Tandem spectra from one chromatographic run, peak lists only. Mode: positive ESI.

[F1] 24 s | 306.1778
strong (>30%): 88.942 102.062 130.073 135.142 147.079 148.075 167.882 175.073 196.972 219.133 229.115 257.901 258.148 288.153

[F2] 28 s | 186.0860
strong (>30%): 85.922 95.034 114.954 132.106 144.955 157.087 161.976 167.032 167.104 168.083 170.058 171.118 184.102 184.134

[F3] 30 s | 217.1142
strong (>30%): 116.066 117.076 120.884 128.961 139.964 151.077 171.018 171.053 172.038 173.126 173.978 176.120 201.023 202.125

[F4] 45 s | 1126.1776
strong (>30%): 188.072 205.097 207.095 239.066 369.349 451.987 612.819 619.894 698.952 836.829 857.315 922.009 922.084 1032.168

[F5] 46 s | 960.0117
strong (>30%): 116.075 133.098 156.076 157.055 205.089 206.042 323.074 418.069 532.912 553.861 731.345 829.500 958.007 958.281

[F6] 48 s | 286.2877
strong (>30%): 99.118 188.040 210.953 226.060 229.125 245.007 257.147 257.249 267.988 284.139 284.172 284.283 284.317
medium (5-30%): 267.255

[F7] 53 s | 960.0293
strong (>30%): 146.059 210.072 236.078 400.169 597.845 675.796 683.724 727.012 734.884 743.107 819.783 860.201 957.983 960.036

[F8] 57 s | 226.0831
strong (>30%): 87.976 118.086 119.053 154.984 170.972 183.115 184.985 186.955 186.974 202.983 209.078 209.150 211.106 223.110

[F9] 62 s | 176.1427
strong (>30%): 114.093 132.003 137.041 158.963
medium (5-30%): 115.035 115.097 118.944 131.003 137.097 139.099 143.013 143.106 176.142

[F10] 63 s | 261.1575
strong (>30%): 121.103 131.067 132.135 149.017 153.095 172.974 181.089 184.096 185.161 186.077 203.065 206.031 215.136 220.082

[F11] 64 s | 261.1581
strong (>30%): 97.942 108.954 112.991 132.101 186.083 193.003 207.103 215.142 244.122
medium (5-30%): 132.836 193.120 220.082 222.938

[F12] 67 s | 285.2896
strong (>30%): 115.035 165.157 166.049 210.101 216.205 227.165 229.122 239.020 244.235 244.945 247.233 267.164 268.157 283.263

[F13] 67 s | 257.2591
strong (>30%): 109.103 111.083 129.047 137.137 180.033 195.060 198.043 199.095 206.005 210.081 228.006 236.023 238.230 242.078

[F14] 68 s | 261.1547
strong (>30%): 96.946 132.102
medium (5-30%): 130.053 132.074 159.091 165.042 165.086 167.073 216.982 218.953 220.076 244.122 257.252 259.091

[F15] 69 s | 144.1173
strong (>30%): 108.091 111.039 112.995 115.123 125.094 129.833 141.078

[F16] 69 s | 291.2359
strong (>30%): 123.051 135.988 140.113 144.093 159.835 160.134 161.136 182.081 184.066 209.081 232.102 245.076 252.041 289.132

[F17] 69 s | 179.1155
strong (>30%): 79.076 124.052 130.999 131.067 141.961 161.002 163.057 163.120 177.057 177.102

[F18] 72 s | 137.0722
strong (>30%): 93.034 96.057 97.875 104.021 119.051 121.043 124.961 129.029 135.064 137.072

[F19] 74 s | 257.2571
strong (>30%): 121.100 129.031 132.049 145.120 151.038 161.141 174.932 177.087 193.001 196.930 199.058 204.178 247.224
medium (5-30%): 138.099

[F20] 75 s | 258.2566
strong (>30%): 114.030 117.100 132.105 157.105 169.026 179.116 199.955 203.937 216.062 239.145 240.274 243.163 244.140 256.266

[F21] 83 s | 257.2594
strong (>30%): 116.995 139.116 150.135 162.212 181.156 193.122 196.977 219.209 219.233 237.186 238.135 238.220 239.146 255.074

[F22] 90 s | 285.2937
strong (>30%): 104.939 115.044 137.137 159.808 195.113 215.042 225.223 234.067 239.149 253.223 257.252 265.903 283.157 283.280

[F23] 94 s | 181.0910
strong (>30%): 97.974 141.956 164.968 166.056 181.089
medium (5-30%): 89.111 109.064 135.003 137.996 144.995 159.974 163.113 167.104 174.028

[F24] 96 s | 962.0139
strong (>30%): 958.415 959.958
medium (5-30%): 314.122 589.868 727.216 746.116 757.087 769.982 813.198 827.454 898.738 929.022 960.286 962.010

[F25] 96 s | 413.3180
strong (>30%): 168.096 183.109 218.859 228.123 242.983 253.129 278.155 279.112 323.231 364.994 369.023 393.205 411.172 411.336

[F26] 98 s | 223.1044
strong (>30%): 108.042 141.958 149.103 157.035 164.966 179.988 182.985 189.109 190.982 196.129 197.014 206.763 207.052 221.028

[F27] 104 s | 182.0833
strong (>30%): 97.971 112.991 119.942 121.976 122.040 124.051 137.065 141.959 147.078 159.973 163.973 165.053 165.086

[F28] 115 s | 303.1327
strong (>30%): 93.075 94.041 114.997 122.035 137.060 138.066 239.054 254.089 260.060 260.162 285.270
medium (5-30%): 95.045 123.037 217.985

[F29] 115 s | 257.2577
strong (>30%): 101.063 137.062 150.132 167.071 177.877 181.052 188.005 191.183 192.040 216.923 235.015 237.229 255.127 255.236

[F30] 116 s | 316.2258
strong (>30%): 122.160 139.036 142.982 186.985 194.056 199.187 214.999 216.121 222.023 256.990 257.102 279.229 289.067 314.171

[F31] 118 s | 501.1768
strong (>30%): 207.852 223.095 225.115 245.141 292.100 370.999 387.077 457.023 481.730 482.722 483.181 498.258 499.018 499.213

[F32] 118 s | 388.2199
strong (>30%): 122.059 129.111 149.027 159.087 162.882 214.049 288.070 293.943 308.043 325.133 331.262 365.146 381.868 386.060

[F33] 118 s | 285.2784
strong (>30%): 106.067 146.974 147.121 195.069 222.074 223.094 225.119 238.980 239.066 243.015 243.238 265.135 283.148 285.281

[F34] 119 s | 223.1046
strong (>30%): 97.970 120.147 131.090 141.961 145.065 155.058 176.084 181.121 182.962 200.975 202.054
medium (5-30%): 126.848 176.002

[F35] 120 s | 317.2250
strong (>30%): 102.092 118.085 126.958 201.003 207.026 221.105 240.107 245.063 246.067 249.070 258.079 272.151 297.142 315.146

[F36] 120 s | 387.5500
strong (>30%): 137.074 168.119 228.264 243.014 243.138 245.076 294.011 316.189 330.665 371.236 381.870 382.191 384.212 385.876

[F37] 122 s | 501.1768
strong (>30%): 111.944 140.082 182.090 184.082 187.086 213.100 214.815 250.152 293.084 326.671 327.182 369.088 413.252 441.245

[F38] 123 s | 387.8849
strong (>30%): 102.060 139.090 149.027 174.049 187.067 198.971 209.093 225.133 226.114 252.127 261.029 369.096 375.721 381.863

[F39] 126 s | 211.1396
strong (>30%): 109.101 119.027 120.082 149.054 149.081 150.064 151.041 153.087 168.982 170.978 191.971 193.053 195.122 209.078

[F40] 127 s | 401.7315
strong (>30%): 79.080 95.071 110.101 131.083 234.073 268.040 314.005 318.191 328.097 336.940 343.111 344.098 381.195 400.229

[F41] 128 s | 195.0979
strong (>30%): 100.941 106.932 110.072 120.892 138.067 143.035 159.102 159.979 163.039 164.981 166.090 171.035 183.122 193.084

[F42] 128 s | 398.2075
strong (>30%): 146.960 156.081 159.089 159.112 165.094 205.024 218.032 315.121 317.085 335.135 361.205 395.929 396.147 396.180

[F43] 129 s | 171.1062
strong (>30%): 75.105 98.955 115.040 152.021 152.952 167.055 169.044
medium (5-30%): 125.103

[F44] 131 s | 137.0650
strong (>30%): 113.962 116.984 121.042 122.101 135.084 137.062
medium (5-30%): 109.033

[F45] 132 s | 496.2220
strong (>30%): 185.080
medium (5-30%): 117.130 125.059 133.052 139.087 170.068 186.084 207.920 217.043 281.109 309.151 311.116 347.134 435.935

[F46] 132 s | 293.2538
strong (>30%): 104.949 158.921 160.133 176.055 181.084 186.075 217.070 247.061 272.085 273.130 273.212 277.114 277.180 277.211

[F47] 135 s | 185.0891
strong (>30%): 105.071 110.034 110.049 111.085 124.048 131.040 138.031 141.955 143.956 153.053 155.034 155.068 155.103 183.103

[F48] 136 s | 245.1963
strong (>30%): 132.101 135.036 155.036 170.975 193.125 202.926 209.119 211.134 214.095 218.006 223.074 229.140 243.083 243.131

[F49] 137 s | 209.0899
strong (>30%): 96.020 107.080 121.072 121.103 123.009 147.080 151.967 165.076 169.125 187.048 190.960 191.007 194.058 198.063

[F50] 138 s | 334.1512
strong (>30%): 114.927 115.029 130.080 137.063 155.073 167.070 181.076 183.023 188.075 189.077 205.094 259.068 281.104
medium (5-30%): 123.047

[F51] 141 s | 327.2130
strong (>30%): 101.017 133.093 177.105 185.167 215.143 266.043 267.269 284.065 285.292 286.281 299.090 312.136 320.168 325.161

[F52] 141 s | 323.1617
strong (>30%): 116.967 138.057 141.092 160.889 170.133 181.079 188.136 223.054 244.039 245.085 248.060 257.252 271.200 313.209

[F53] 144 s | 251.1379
strong (>30%): 78.039 99.003 112.936 121.098 125.068 171.976 190.947 197.128 205.103 217.193 232.086 240.770 249.105 249.155

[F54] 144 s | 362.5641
strong (>30%): 125.099 143.115 146.120 151.099 171.105 293.189 305.161 315.669 317.021 322.094 326.879 342.078 343.183 360.211

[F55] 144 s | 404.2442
strong (>30%): 147.124 179.145 189.128 209.058 219.133 225.146 226.125 226.158 276.995 313.065 381.685 387.175 394.192 397.716

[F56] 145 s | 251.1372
strong (>30%): 93.069 99.044 111.022 120.084 158.079 160.916 181.891 188.032 189.144 193.084 197.072 232.077 249.083 249.120

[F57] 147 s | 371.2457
strong (>30%): 209.081 227.126 283.163 308.672 321.105 323.227 331.675 339.689 345.132 352.177 354.167 369.062 369.188 369.681

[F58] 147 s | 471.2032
strong (>30%): 155.088 155.113 159.109 167.040 203.142 211.103 269.109 283.153 341.151 370.041 426.086 428.999 450.697 469.245

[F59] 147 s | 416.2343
strong (>30%): 194.103 216.126 222.264 241.293 265.115 275.064 285.156 299.175 336.166 357.158 360.117 367.200 379.763 401.257

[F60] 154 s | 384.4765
strong (>30%): 129.955 144.100 170.084 178.025 200.095 205.999 267.183 271.180 355.033 355.220 364.199 368.962 380.224 382.151

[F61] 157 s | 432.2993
strong (>30%): 415.257
medium (5-30%): 113.074 220.130 221.146 319.172 327.200 371.163 371.223 385.215 393.217 397.240 400.117 416.255 426.049

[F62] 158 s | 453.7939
strong (>30%): 129.102 159.858 178.161 192.962 228.129 267.154 271.094 276.085 312.086 383.935 395.235 398.240 399.090 451.187

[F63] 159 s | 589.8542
strong (>30%): 193.903 263.144 267.160 353.164 453.528 473.232 494.878 525.287 525.530 571.957 585.966 586.316 586.636 587.757

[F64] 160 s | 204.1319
strong (>30%): 158.118 159.123
medium (5-30%): 108.091 116.977 120.084 141.937 186.119 202.181

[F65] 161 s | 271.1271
strong (>30%): 105.071 107.090 139.087 160.137 181.100 183.084 198.996 200.140 213.123 217.099 217.125 225.142 229.110 229.224

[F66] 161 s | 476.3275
strong (>30%): 133.086 459.283 460.282
medium (5-30%): 225.079 253.927 265.165 271.124 304.971 405.890 414.904 437.074 437.478 469.025 474.294

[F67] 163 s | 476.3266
strong (>30%): 459.279
medium (5-30%): 133.090 162.075 177.120 221.128 266.082 385.129 391.108 412.832 415.250 421.383 442.286 456.207 460.281

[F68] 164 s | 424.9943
strong (>30%): 120.080 125.937 129.102 162.082 164.820 239.096 251.160 268.092 370.673 384.700 387.398 420.229 420.725 421.228

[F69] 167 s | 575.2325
strong (>30%): 187.105 207.149 417.144 421.105 458.666 459.932 532.065 532.311 534.323 539.330 543.317 567.578 569.975 573.686

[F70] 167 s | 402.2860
strong (>30%): 116.075 296.117 299.093 303.085 345.125 352.110 385.241 386.250 400.236
medium (5-30%): 111.081 154.103 181.057 237.036 349.244

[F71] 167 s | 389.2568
strong (>30%): 98.983 105.028 125.061 129.106 149.023 167.035 210.020 217.149 220.106 230.118 247.105 284.041 326.099 370.251

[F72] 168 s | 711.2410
strong (>30%): 126.975 170.057 207.143 327.174 421.105 466.546 499.079 511.137 631.346 648.249 656.024 663.503 706.320 709.210

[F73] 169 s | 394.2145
strong (>30%): 93.071 149.027 165.093 170.060 181.044 200.073 229.118 234.100 281.118 339.231 375.258 391.718 391.963 392.212

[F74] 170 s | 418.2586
strong (>30%): 129.104 132.106 135.986 167.080 214.168 241.181 264.176 281.134 285.144 332.966 376.728 413.993 414.244 416.198

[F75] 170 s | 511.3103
strong (>30%): 167.078 186.126 211.870 265.138 267.159 268.164 273.034 357.692 479.857 483.990 489.205 493.524 508.275 508.800

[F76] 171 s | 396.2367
strong (>30%): 112.964 129.101 181.084 239.146 266.150 267.154 344.105 370.968 376.245 389.661 391.467 391.719 391.973 396.232

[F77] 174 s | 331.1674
strong (>30%): 94.056 157.070 166.077 175.072 198.018 198.132 200.059 212.053 227.103 255.067 281.120 287.125 311.098 313.142

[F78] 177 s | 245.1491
strong (>30%): 95.090 120.152 123.075 143.108 169.096 171.101 180.215 184.128 211.135 215.007 224.104 227.130 229.227 243.241

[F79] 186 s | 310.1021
strong (>30%): 124.994 140.061 151.044 169.057 170.060 190.999 193.098 223.027 233.064 253.300 275.170 293.114 302.857 308.153

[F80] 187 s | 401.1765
strong (>30%): 205.083 217.085 269.083 272.153 307.103 310.088 315.088 323.112 324.089 330.119 331.113 351.123 383.150 384.146

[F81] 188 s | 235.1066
strong (>30%): 77.957 117.055 145.063 147.991 156.056 160.059 169.123 173.066 174.969 177.996 190.070 205.086 206.099 217.040

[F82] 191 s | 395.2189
strong (>30%): 116.962 131.051 264.076 266.091 317.141 333.083 333.130 337.148 347.702 351.173 364.070 366.657 366.878 393.223

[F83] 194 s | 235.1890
strong (>30%): 101.991 106.950 121.068 131.088 136.116 143.046 147.114 176.090 181.229 190.153 194.003 201.144 202.218 222.121

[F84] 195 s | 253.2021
strong (>30%): 106.065 109.066 109.097 139.036 153.095 165.088 175.152 192.175 202.071 207.103 219.905 234.095 237.235 251.122

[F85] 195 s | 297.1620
strong (>30%): 105.073 107.051 129.077 140.886 179.084 195.149 197.058 218.071 223.079 225.088 237.090 257.245 261.130 279.137

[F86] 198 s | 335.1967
strong (>30%): 98.953 106.040 118.929 123.042 163.120 181.052 235.091 239.112 247.001 260.117 261.975 268.098 277.857 304.188

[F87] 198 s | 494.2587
strong (>30%): 107.051 137.056 152.050 165.101 169.052 209.064 214.139 221.013 297.142 315.159 382.159 450.139 457.673 478.276

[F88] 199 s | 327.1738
strong (>30%): 147.080 162.973 176.100 180.113 181.050 187.083 223.074 261.071 285.278 299.041 325.197
medium (5-30%): 207.006 289.148 301.083

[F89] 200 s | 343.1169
strong (>30%): 137.059 161.060 167.071 173.071 181.050 229.101 259.087 293.165 301.017 305.192 313.090 325.094 327.169 341.121

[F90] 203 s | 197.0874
strong (>30%): 97.062 143.106 143.163 152.900 152.966 155.081 177.086 195.093 195.135
medium (5-30%): 170.024

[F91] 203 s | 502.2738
strong (>30%): 127.092 283.089 314.160 411.143 439.190 443.299 455.695 471.662 497.489 498.012 498.492 499.207 499.728 500.276

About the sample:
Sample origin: Homo sapiens
MS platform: maXis
Clinical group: healthy
Material: skin swab
Method: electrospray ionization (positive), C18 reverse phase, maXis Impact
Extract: ethanol-water (1:1)
Data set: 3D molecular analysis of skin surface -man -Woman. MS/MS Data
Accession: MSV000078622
